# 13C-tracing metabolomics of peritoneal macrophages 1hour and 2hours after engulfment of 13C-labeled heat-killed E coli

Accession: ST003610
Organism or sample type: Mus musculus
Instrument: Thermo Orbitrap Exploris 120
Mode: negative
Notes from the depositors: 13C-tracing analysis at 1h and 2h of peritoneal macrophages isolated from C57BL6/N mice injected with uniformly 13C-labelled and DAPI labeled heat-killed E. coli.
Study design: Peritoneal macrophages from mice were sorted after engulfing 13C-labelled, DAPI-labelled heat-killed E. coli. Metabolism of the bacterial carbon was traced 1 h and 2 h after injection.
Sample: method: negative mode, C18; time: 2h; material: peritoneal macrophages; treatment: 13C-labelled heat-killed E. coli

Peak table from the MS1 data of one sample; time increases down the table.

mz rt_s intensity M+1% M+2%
135.043 136 1.8e5 - -
820.513 136 1.7e5 - -
128.035 136 1.5e5 - -
724.521 136 1.5e5 - -
88.004 136 1.7e5 - -
815.564 136 1.6e5 - -
613.033 136 1.5e5 - -
856.506 136 1.4e5 - -
614.358 137 2.7e5 - -
125.900 137 1.1e5 - -
881.518 137 5.0e5 - -
491.360 137 4.4e5 - -
619.481 137 4.0e5 - -
612.331 137 2.0e5 - -
792.550 137 1.8e5 - -
703.598 137 1.4e5 - -
417.172 137 4.5e5 - -
137.941 137 3.3e5 - -
418.344 137 2.9e5 - -
814.560 137 2.3e5 - -
819.595 137 2.0e5 - -
831.502 137 1.7e5 - -
309.174 137 1.7e5 - -
437.128 137 5.5e5 27 -
344.170 137 4.8e5 - -
423.112 137 4.4e5 - -
365.249 137 3.7e5 - -
761.517 137 3.4e5 - -
375.316 137 2.6e5 - -
960.026 137 2.5e5 - -
678.451 137 2.4e5 - -
593.950 137 2.2e5 76 -
574.451 137 1.9e5 - -
299.259 137 1.8e5 - -
341.161 137 1.7e5 - -
333.220 137 1.3e5 - -
115.040 137 1.3e5 - -
283.228 137 1.1e5 - -
375.278 138 4.6e5 - -
791.542 138 4.5e5 - -
